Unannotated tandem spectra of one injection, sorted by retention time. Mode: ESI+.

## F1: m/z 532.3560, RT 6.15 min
strong (>30%): 487.2906 515.3977
medium (5-30%): 431.2523 514.7567
weak (<5%): 375.2695 403.2574 488.2435 497.3949

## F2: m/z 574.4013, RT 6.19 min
strong (>30%): 481.0278 539.3196 556.4202 557.2988 574.4062
medium (5-30%): 514.5130 516.0756 555.6178 564.7983 565.4423

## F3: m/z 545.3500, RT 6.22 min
strong (>30%): 510.4158 527.4950 528.4572
medium (5-30%): 255.2526 359.2689 415.3465 485.4356 487.4102 494.4909 509.4620

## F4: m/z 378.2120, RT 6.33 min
strong (>30%): 99.0834 111.0777 113.0620 115.0567 123.0505 141.0165 248.0548 360.3282 361.1921
medium (5-30%): 157.1324

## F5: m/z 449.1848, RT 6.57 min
strong (>30%): 242.9850
medium (5-30%): 146.9879 417.1662 431.3287
weak (<5%): 165.0404 213.0031 361.2114 389.3237 430.3547 432.2784

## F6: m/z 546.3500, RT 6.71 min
strong (>30%): 104.1069 184.0734 546.3456
medium (5-30%): 105.1101 185.0771 186.0779 527.3327 528.3350
weak (<5%): 106.1102 124.9999

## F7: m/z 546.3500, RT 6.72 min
strong (>30%): 527.3759 528.3552
medium (5-30%): 184.0883 185.0597 529.3700
weak (<5%): 186.0896

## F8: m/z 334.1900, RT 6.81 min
strong (>30%): 316.2396 317.2513
medium (5-30%): 99.0281 101.0289 113.1085 169.0348 171.1144 215.1845 274.2099 298.9376

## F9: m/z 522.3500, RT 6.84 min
strong (>30%): 184.0508 503.4153 504.3904
medium (5-30%): 185.0618 186.0581
weak (<5%): 502.3933

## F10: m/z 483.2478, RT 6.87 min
strong (>30%): 146.9818 184.0733 483.2484
medium (5-30%): 104.1068 337.2737
weak (<5%): 105.1100 185.0770 359.2555 439.2225 464.3134

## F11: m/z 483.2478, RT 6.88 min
strong (>30%): 184.0774 464.3678 465.3499
medium (5-30%): 146.9596 337.3036 359.2593 439.3221
weak (<5%): 105.1171 185.0184 466.2939

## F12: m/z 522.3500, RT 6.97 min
strong (>30%): 104.1068 184.0732 185.0770
medium (5-30%): 105.1100 186.0776 504.3350 522.3451
weak (<5%): 106.1101 124.9993 339.2798

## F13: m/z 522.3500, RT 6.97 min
strong (>30%): 504.4131
medium (5-30%): 184.1114 185.1145 503.4368
weak (<5%): 186.1264 502.4260

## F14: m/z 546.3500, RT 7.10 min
strong (>30%): 184.0495 528.3792 529.3446
medium (5-30%): 511.1925
weak (<5%): 125.1004 373.1542 469.2667 485.4582 486.3564 527.7101

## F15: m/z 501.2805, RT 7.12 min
strong (>30%): 443.2557 458.2361 459.2384
medium (5-30%): 124.9998 163.0155 338.2764 440.2250 457.2329 465.3723 483.3837

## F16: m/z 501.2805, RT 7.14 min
strong (>30%): 484.3495 485.3391
medium (5-30%): 361.2709 440.3002 441.2227 458.2753 465.4901 466.4276 467.2758 483.4590

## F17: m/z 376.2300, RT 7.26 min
strong (>30%): 99.0312 157.0432 341.2440 358.3268 359.1985
medium (5-30%): 113.1234 115.1292 169.1839 299.1713 317.1664

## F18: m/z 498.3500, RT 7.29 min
strong (>30%): 184.0733 185.0770 186.0776
weak (<5%): 93.9426 104.1068 140.0883 166.9882 174.8995 480.3365 498.3482

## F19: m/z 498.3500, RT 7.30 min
strong (>30%): 184.0317 185.0494 479.3735 480.3703
medium (5-30%): 186.0361
weak (<5%): 104.0684 124.9636 478.3597 481.3198

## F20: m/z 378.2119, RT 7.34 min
strong (>30%): 97.1132 99.0395 115.0434 157.0278 360.3145 361.2637
medium (5-30%): 101.0865 141.1821 318.2908 359.3564

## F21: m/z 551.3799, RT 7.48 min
strong (>30%): 146.9819 346.3336 492.3078
medium (5-30%): 368.3152 551.3823
weak (<5%): 104.1069 272.2967

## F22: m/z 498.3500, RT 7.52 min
strong (>30%): 104.1068 184.0733 185.0770
medium (5-30%): 105.1100 186.0777 479.3320 480.3344 498.3460
weak (<5%): 314.2761 315.2796

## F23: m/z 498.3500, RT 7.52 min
strong (>30%): 479.3821
medium (5-30%): 184.1025 185.0840 480.2505
weak (<5%): 105.1178

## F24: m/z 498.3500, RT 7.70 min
strong (>30%): 104.1068 184.0734 185.0770 186.0778
medium (5-30%): 105.1101 480.3339 498.3458
weak (<5%): 106.1103 313.2678 315.2789

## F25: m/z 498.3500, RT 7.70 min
strong (>30%): 184.0957 479.4093 480.3950
medium (5-30%): 104.1205 185.0823 186.0774
weak (<5%): 105.1194 478.4380 481.3770 498.3523

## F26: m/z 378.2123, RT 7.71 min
strong (>30%): 97.1201 99.0976 115.1070 156.9985 360.2189 361.2665
medium (5-30%): 101.0814 113.1368 248.1755 318.2135

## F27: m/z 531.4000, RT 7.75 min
strong (>30%): 104.1068 184.0733 185.0770
medium (5-30%): 105.1101 186.0778 513.3959 531.4056
weak (<5%): 258.1102 348.3407 512.3922

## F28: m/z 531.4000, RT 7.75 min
strong (>30%): 512.4195 513.3665
medium (5-30%): 184.0683 185.0698
weak (<5%): 186.0851 511.4803 514.0794 531.3941

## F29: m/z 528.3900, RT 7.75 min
strong (>30%): 104.1068 184.0733 528.3932
medium (5-30%): 510.3829
weak (<5%): 258.1101 345.3262

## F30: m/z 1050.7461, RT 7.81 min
strong (>30%): 104.1069 184.0735 522.3561 529.3994
medium (5-30%): 504.3452 511.3888
weak (<5%): 125.0000 258.1102 523.3582 530.4017

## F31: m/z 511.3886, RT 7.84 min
strong (>30%): 452.3551
medium (5-30%): 451.2889 493.4200

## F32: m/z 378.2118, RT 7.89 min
strong (>30%): 97.0367 99.1214 111.1146 113.1227 115.0292 141.0267 157.0923 248.2115 360.2767 361.1351

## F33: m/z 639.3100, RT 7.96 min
strong (>30%): 583.2493
medium (5-30%): 393.0860 394.0896 395.0921 526.1837 527.1866 582.2464 639.3115
weak (<5%): 337.0230 338.0267

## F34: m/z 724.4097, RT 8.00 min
strong (>30%): 663.5595 665.3732 689.3777 705.6384 706.5848 707.5167
medium (5-30%): 638.5284 661.5353 664.4063 715.9802

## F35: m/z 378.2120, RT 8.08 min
strong (>30%): 319.2460 360.3289 361.1850
medium (5-30%): 99.0893 115.1247 123.1391 141.0335 157.1424 248.2409 320.2674

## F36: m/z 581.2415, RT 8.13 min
strong (>30%): 393.0861 525.1802 581.2421
medium (5-30%): 239.0468 337.0235 469.1176
weak (<5%): 147.1168 184.0728 189.1637 295.1094

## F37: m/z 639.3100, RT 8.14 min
strong (>30%): 583.2491
medium (5-30%): 394.0888 395.0918 526.1837 527.1869 582.2460 639.3115
weak (<5%): 337.0221 338.0269 393.0847

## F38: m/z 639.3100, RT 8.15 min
strong (>30%): 583.2637
medium (5-30%): 582.2977
weak (<5%): 359.1453 433.2191 459.2986 509.3717 527.2519 579.3945 581.3387 621.3788

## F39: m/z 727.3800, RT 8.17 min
strong (>30%): 613.2690 669.3311
medium (5-30%): 369.1825 557.2057 614.2722 670.3361 727.3849
weak (<5%): 123.0417 313.1207 370.1845

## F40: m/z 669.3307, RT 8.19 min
strong (>30%): 313.1209 369.1832 557.2081 613.2710
medium (5-30%): 181.0266 283.1103 370.1869 558.2105 614.2740 669.3334

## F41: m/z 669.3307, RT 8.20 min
strong (>30%): 613.3625
medium (5-30%): 369.3424 557.3260
weak (<5%): 614.1483

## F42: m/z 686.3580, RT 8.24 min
strong (>30%): 669.3792
medium (5-30%): 668.2939
weak (<5%): 386.2603 441.2621 468.2036 546.4578 556.5049 626.5260 628.4702 651.4064

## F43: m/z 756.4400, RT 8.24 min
strong (>30%): 613.2690 669.3312
medium (5-30%): 133.0859 369.1836 557.2110 698.3990 756.4407
weak (<5%): 184.0736 476.8713 603.3934

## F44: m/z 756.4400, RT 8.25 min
strong (>30%): 669.4432
medium (5-30%): 747.3459
weak (<5%): 635.1788 696.7665 697.5880 698.5222 721.7811 737.5891 738.5886 739.6118

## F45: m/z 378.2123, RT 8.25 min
strong (>30%): 319.1941
medium (5-30%): 318.2097 337.2045
weak (<5%): 97.0646 99.0437 113.0596 123.0803 142.0981 320.1981 336.2217

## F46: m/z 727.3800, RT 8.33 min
strong (>30%): 669.3307 727.3825
medium (5-30%): 369.1812 613.2675
weak (<5%): 123.0419 195.0989 354.3618 457.8568 495.2640 557.2028

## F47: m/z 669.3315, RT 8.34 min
strong (>30%): 313.1198 369.1822 557.2064 613.2689 669.3310
medium (5-30%): 181.0259 245.0936 283.1094
weak (<5%): 189.0310 227.0468

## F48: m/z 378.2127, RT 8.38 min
strong (>30%): 318.2102
medium (5-30%): 336.2207
weak (<5%): 97.0646 98.9750 99.0437 115.0753 141.0909 319.1944

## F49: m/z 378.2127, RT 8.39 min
strong (>30%): 318.2232
medium (5-30%): 99.0300 113.0933 115.1202 141.0861 157.1518 319.3403 359.3471 360.2597 361.2545

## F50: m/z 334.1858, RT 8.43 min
strong (>30%): 97.1361 316.2037 317.1664
medium (5-30%): 101.0695 109.1383 113.0315 115.0853 169.0550 171.0907 274.1877

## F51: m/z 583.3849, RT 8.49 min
strong (>30%): 219.1421 583.3809
medium (5-30%): 339.2432 453.2743 495.3267 523.4153 525.3107 527.3012 565.3432 566.4532

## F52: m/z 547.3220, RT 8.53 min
strong (>30%): 529.4706 530.3829
medium (5-30%): 417.2313 433.1989 459.3881 487.2928 488.2929 489.2605 511.3900 528.6324

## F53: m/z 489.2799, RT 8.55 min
strong (>30%): 471.4068 472.3524 480.7978
medium (5-30%): 359.0906 401.2770 429.4185 431.2442 445.4631 453.4207 470.6626

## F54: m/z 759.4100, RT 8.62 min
strong (>30%): 401.2083 701.3574
medium (5-30%): 184.0733 241.0627 245.0934
weak (<5%): 195.0994 283.2625 284.2674 371.1968 759.4028

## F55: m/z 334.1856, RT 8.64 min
strong (>30%): 97.1320 157.0425 316.3032 317.2625
medium (5-30%): 113.0369 165.1662 167.0231 169.1686 171.1339 299.1719

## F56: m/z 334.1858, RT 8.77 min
strong (>30%): 316.2652 317.2708
medium (5-30%): 97.0704 99.1228 101.1367 109.1142 113.1017 149.0446 169.2087 299.2556

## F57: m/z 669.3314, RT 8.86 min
strong (>30%): 313.1199 369.1823 557.2065 613.2692 669.3312
medium (5-30%): 181.0260 245.0937 283.1094
weak (<5%): 383.1981 501.1436

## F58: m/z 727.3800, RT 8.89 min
strong (>30%): 367.3603 597.4222 639.4827 653.4460 667.3546 669.6147 683.5264 708.9885 709.6882
medium (5-30%): 651.4764

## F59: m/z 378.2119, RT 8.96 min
strong (>30%): 97.1356 99.0396 115.0753 123.1331 157.0780 318.2290 360.2568 361.2677
medium (5-30%): 111.1399 343.2378

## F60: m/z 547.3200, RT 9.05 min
strong (>30%): 104.1067 487.2784 488.2824
medium (5-30%): 105.1098 146.9817
weak (<5%): 314.6691 341.3056 342.3108 460.4135 528.5082

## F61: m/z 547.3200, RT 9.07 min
strong (>30%): 487.3419 488.2905
weak (<5%): 529.4451

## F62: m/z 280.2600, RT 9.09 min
strong (>30%): 245.2443 263.2822
medium (5-30%): 262.2487 280.2592
weak (<5%): 128.1358 151.1089 156.1858 179.2201 184.1821 244.2868

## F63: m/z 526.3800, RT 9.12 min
strong (>30%): 104.1068 184.0732 185.0769
medium (5-30%): 105.1100 186.0776 507.3637 508.3668 526.3768
weak (<5%): 124.9995 343.3101

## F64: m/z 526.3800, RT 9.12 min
strong (>30%): 507.4139 508.3701
medium (5-30%): 184.0824 185.0768
weak (<5%): 186.0697

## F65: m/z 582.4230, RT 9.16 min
strong (>30%): 283.2631
medium (5-30%): 104.1068 148.1499 161.9317 233.9469 312.0220 409.7206 526.1800 526.2617

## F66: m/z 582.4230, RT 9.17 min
strong (>30%): 524.4734
medium (5-30%): 526.3603 564.5366 565.4906
weak (<5%): 283.3296 451.3222 523.5734 525.3733 547.4848

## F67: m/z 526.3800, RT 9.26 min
strong (>30%): 104.1068 184.0732 185.0770
medium (5-30%): 105.1099 186.0776 508.3667 526.3775
weak (<5%): 106.1099 124.9995 343.3145

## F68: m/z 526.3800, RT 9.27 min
strong (>30%): 507.4651 508.4406
medium (5-30%): 184.0915 185.0722 506.5884
weak (<5%): 186.0775 509.5351

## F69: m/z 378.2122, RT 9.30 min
strong (>30%): 99.0376 113.0509 115.1375 157.1360 248.2855 360.2772 361.2729
medium (5-30%): 123.0052 141.0890 359.2223

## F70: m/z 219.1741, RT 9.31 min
strong (>30%): 201.1310 219.1727
medium (5-30%): 123.1664 159.1260 161.1173 163.1514 173.1448 177.1294 191.1497 203.0879

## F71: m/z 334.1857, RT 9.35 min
strong (>30%): 101.0860 316.2563 317.2426
medium (5-30%): 97.0275 99.1286 113.0949 157.1076 169.0722 171.1472 215.1584

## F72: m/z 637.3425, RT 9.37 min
strong (>30%): 353.1877 581.2852 637.3424
medium (5-30%): 165.0311 241.0625 297.1251 525.1604 525.2240
weak (<5%): 229.0986 393.0867

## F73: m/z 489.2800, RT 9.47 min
strong (>30%): 471.3779 472.3370
medium (5-30%): 401.3725 429.2746 431.1662 445.3159 453.4036 454.3803 470.3430 480.7723

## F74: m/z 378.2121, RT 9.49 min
strong (>30%): 99.0091 115.1250 157.1094 248.1960 360.3048 361.1885
medium (5-30%): 97.0908 141.0849 343.2646 359.3359

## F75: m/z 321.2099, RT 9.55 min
strong (>30%): 303.2195
medium (5-30%): 123.0693 233.1382 261.2462 263.1258 275.1625 279.1542 285.2740 302.2679 304.2471

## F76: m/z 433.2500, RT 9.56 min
strong (>30%): 415.4096 416.2827
medium (5-30%): 165.1405 303.2882 321.1410 345.1983 373.2862 375.2291 387.2091 414.7141

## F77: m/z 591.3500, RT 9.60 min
strong (>30%): 184.0205 573.4670
medium (5-30%): 309.1135 461.2758 503.3870 531.3322 533.3354 555.4952 572.6658 574.4749

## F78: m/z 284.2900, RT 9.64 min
strong (>30%): 248.3099 266.3179
medium (5-30%): 267.2631
weak (<5%): 95.1225 136.1668 142.1753 156.2036 157.1975 199.2448 213.2543

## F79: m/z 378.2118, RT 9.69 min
strong (>30%): 99.0541 111.0403 113.0267 115.1235 157.1474 360.2816 361.1647
medium (5-30%): 97.0889 248.1995 359.4335

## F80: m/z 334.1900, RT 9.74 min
strong (>30%): 97.1312 101.1046 115.0849 169.1926 316.2050 317.1301
medium (5-30%): 99.0856 113.0560 171.1512 299.2855

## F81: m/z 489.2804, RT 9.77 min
strong (>30%): 471.4432 480.8503
medium (5-30%): 359.3105 401.2322 429.2947 431.3479 445.4326 453.4342 470.5716 472.3192

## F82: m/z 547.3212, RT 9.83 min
strong (>30%): 529.4647 530.3781
medium (5-30%): 417.2757 459.3482 487.3523 488.3456 489.3185 503.4069 512.4803 528.4710

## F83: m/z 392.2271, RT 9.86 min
strong (>30%): 157.1240 357.1925 373.4448 374.3274 375.1968
medium (5-30%): 99.0843 113.1063 149.1305 279.2046 280.1541

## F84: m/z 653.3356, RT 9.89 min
strong (>30%): 369.1516
medium (5-30%): 447.1540 597.2374
weak (<5%): 369.7602 391.1149 621.3529

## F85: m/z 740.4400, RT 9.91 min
strong (>30%): 369.1823
medium (5-30%): 133.0860 184.0733 309.2780 447.1691 653.3394
weak (<5%): 122.0810 429.2029 557.5177 621.3081

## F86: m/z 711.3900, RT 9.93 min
strong (>30%): 369.1820
medium (5-30%): 447.1691 653.3348
weak (<5%): 191.0247 195.1003 221.0625 267.1527 597.2711 621.3086 656.1718

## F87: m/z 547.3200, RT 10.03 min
strong (>30%): 529.4614 530.4205
medium (5-30%): 417.2603 459.3650 487.4148 488.3153 489.4146 503.2772 512.2643 528.6228

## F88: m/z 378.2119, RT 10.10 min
strong (>30%): 97.0553 99.0336 113.0867 115.0868 123.1603 140.9956 157.1559 248.2232 360.3545 361.2988

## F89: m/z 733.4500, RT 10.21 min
strong (>30%): 603.3903 673.3434 715.5820 716.6067
medium (5-30%): 545.3146 601.4719 645.4327 675.4367 697.5645 714.8587

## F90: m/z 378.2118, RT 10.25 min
strong (>30%): 96.9178 99.0239 115.0442 123.1310 141.0807 157.0487 248.2220 359.3023 360.2443 361.2737

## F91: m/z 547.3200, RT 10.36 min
strong (>30%): 487.3239 529.4316 530.3325
medium (5-30%): 417.2081 459.2596 489.3926 501.4763 503.4130 511.4372 528.5155

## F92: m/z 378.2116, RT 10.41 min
strong (>30%): 95.1100 99.0243 113.0944 115.0471 123.1091 157.1913 360.3330 361.2467
medium (5-30%): 101.1105 248.2070

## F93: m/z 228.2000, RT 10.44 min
strong (>30%): 193.2233 211.2133
medium (5-30%): 210.2213
weak (<5%): 115.1026 127.0830 129.0612 147.1551 151.1899 169.1460 170.1834

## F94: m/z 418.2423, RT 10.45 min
strong (>30%): 401.2341 402.1783
medium (5-30%): 275.1545 331.2153 359.2136 361.3077 363.2047 373.2548 383.2632 384.2902

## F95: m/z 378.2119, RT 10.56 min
strong (>30%): 97.0429 99.0571 101.0691 115.1267 123.1127 157.1491 248.2276 360.3280 361.1583
medium (5-30%): 141.1226

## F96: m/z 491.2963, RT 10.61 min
strong (>30%): 474.4655 475.3248
medium (5-30%): 113.1227 123.1304 156.9676 362.3247 432.3686 456.6728 457.4024 473.4014

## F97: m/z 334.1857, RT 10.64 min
strong (>30%): 316.2589 317.2228
medium (5-30%): 97.1063 115.1346 149.1306 157.0973 169.2080 171.1829 215.2574 299.2004

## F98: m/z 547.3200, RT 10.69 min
strong (>30%): 487.2520 528.6271 529.4651 530.4327
medium (5-30%): 417.2769 489.3162 501.3290 503.3151 511.4460 512.3985

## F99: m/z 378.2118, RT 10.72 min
strong (>30%): 99.0657 113.1454 115.0789 123.1134 141.1572 157.0170 360.3102 361.1785
medium (5-30%): 248.1843 343.2307

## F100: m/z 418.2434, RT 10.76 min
strong (>30%): 95.0848 109.1015 123.0803 137.0956 149.0241 179.1039 305.1310 359.1659 360.8387 401.3118

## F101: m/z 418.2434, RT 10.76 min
strong (>30%): 401.3450 402.2723
medium (5-30%): 123.1174 275.2379 359.1419 361.2901 363.2617 373.2241 383.3165 384.2911

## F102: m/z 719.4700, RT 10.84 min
strong (>30%): 702.4293
medium (5-30%): 645.4656 646.3674 701.5405
weak (<5%): 191.1384 192.1258 533.2372 534.2313 589.3160 590.2908

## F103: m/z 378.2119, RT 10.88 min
strong (>30%): 97.0851 99.1370 113.0778 115.1426 141.1349 157.0937 360.2868 361.2292
medium (5-30%): 248.2159 318.2913

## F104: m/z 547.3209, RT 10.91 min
strong (>30%): 528.7809 529.4799 530.4140
medium (5-30%): 417.2232 487.2968 489.2218 503.5294 511.4261 512.2463 538.5616

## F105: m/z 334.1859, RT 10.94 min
strong (>30%): 316.2199 317.1870
medium (5-30%): 97.0673 101.0708 113.1392 115.1072 157.1151 169.1605 171.0072 299.3127

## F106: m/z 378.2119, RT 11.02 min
strong (>30%): 97.0813 99.0997 113.1381 115.1001 141.0594 157.0003 248.1725 360.2630 361.1767
medium (5-30%): 101.0664

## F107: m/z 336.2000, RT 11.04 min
strong (>30%): 318.1982 319.2451
medium (5-30%): 111.1014 115.1364 222.2840 248.2536 276.2102 290.3538 300.3313 301.1671

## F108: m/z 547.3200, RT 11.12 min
strong (>30%): 529.3970 530.3026
medium (5-30%): 417.3718 459.3287 487.1977 489.3019 503.3925 511.3710 512.2705 528.4866

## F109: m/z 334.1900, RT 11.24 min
strong (>30%): 316.2311 317.1833
medium (5-30%): 97.0529 101.0541 109.0700 115.1494 157.1124 169.1591 215.1597 274.3066

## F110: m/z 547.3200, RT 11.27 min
strong (>30%): 528.7089 529.5315 530.4011
medium (5-30%): 417.2796 459.4105 487.3947 489.4981 503.3934 511.6206 512.3820

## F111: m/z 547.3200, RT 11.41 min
strong (>30%): 529.4915
medium (5-30%): 417.1810 459.3445 487.2755 489.3559 501.4352 503.3271 512.2835 528.5523 530.3404

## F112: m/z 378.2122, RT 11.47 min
strong (>30%): 97.1027 99.0694 115.1040 157.0191 248.2388 360.2883 361.2669
medium (5-30%): 123.0999 141.0801 318.2715

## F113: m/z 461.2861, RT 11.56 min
strong (>30%): 443.3899 444.2743
medium (5-30%): 373.3408 401.1226 403.2453 405.2304 417.2517 425.3434 442.5067 452.9902

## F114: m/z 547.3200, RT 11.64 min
strong (>30%): 529.4955 530.4346
medium (5-30%): 417.3750 447.2766 459.3171 487.3263 489.3422 511.3250 512.3613 528.6559

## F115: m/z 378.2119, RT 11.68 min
strong (>30%): 113.1364 115.0273 123.1097 157.0595 318.2492 360.3612 361.3116
medium (5-30%): 141.0622 248.1466 343.2195

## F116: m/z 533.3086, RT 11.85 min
strong (>30%): 515.4606 516.3767 524.8704
medium (5-30%): 403.2826 445.4027 473.2878 475.2380 497.4718 498.4144 514.6826

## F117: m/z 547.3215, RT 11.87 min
strong (>30%): 529.4978 530.4100
medium (5-30%): 417.2921 459.4194 487.2592 489.3588 503.2922 511.2187 512.3618 528.6093

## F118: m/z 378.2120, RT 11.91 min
strong (>30%): 97.0883 99.0373 113.0758 115.1493 123.1348 141.0464 157.1123 360.3344 361.2131
medium (5-30%): 248.2135

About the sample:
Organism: Homo sapiens
Mass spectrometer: LTQ Velos ETD
Study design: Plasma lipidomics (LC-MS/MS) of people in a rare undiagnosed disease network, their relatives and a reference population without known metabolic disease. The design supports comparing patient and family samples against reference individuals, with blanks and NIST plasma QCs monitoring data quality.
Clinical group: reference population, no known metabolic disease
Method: LC-MS/MS lipidomics positive mode
Material: blood plasma
Study: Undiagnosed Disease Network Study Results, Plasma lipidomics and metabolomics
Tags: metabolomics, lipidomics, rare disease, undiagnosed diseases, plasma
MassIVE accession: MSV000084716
